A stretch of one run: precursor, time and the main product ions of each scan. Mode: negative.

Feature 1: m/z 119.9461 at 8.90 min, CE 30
{61.987, 100}, {102.923, 4}, {53.069, 2}, {105.893, 2}, {62.058, 2}, {66.008, 2}

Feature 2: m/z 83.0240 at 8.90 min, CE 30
{83.024, 100}, {51.928, 3}, {61.608, 3}, {74.414, 3}

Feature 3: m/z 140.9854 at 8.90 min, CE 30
{99.925, 100}, {110.056, 5}, {83.964, 5}

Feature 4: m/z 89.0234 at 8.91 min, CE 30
{89.023, 100}, {82.603, 3}, {76.836, 3}

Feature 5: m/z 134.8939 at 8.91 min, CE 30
{134.894, 100}, {109.051, 4}, {112.862, 3}, {62.910, 3}

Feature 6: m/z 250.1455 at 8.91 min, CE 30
{250.146, 100}, {112.984, 11}, {68.994, 6}, {164.888, 2}, {164.900, 1}, {186.930, 1}, {154.823, 1}, {92.128, 1}, {126.975, 1}, {61.888, 1}

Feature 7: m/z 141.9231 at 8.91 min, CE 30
{99.925, 100}, {141.923, 7}, {109.933, 4}, {113.926, 3}

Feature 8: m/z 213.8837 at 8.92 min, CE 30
{61.987, 100}, {177.903, 44}, {121.897, 14}, {164.889, 14}, {137.891, 13}, {213.886, 12}, {88.001, 12}, {122.893, 10}, {129.877, 9}, {105.858, 8}

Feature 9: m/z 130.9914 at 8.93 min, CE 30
{61.987, 100}, {130.992, 1}

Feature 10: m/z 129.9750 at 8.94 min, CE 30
{61.987, 100}

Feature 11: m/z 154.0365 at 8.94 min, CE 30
{127.025, 100}, {85.003, 93}, {61.987, 18}, {88.000, 15}, {84.950, 10}, {126.903, 9}, {95.133, 7}

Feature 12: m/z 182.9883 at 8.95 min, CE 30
{112.985, 100}, {68.995, 58}

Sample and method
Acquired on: Thermo Q Exactive Orbitrap
Preparation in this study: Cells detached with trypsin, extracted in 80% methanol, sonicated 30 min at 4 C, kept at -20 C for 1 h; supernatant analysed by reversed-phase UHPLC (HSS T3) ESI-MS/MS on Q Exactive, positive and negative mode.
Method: negative mode, reversed phase
Run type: pooled QC
Sample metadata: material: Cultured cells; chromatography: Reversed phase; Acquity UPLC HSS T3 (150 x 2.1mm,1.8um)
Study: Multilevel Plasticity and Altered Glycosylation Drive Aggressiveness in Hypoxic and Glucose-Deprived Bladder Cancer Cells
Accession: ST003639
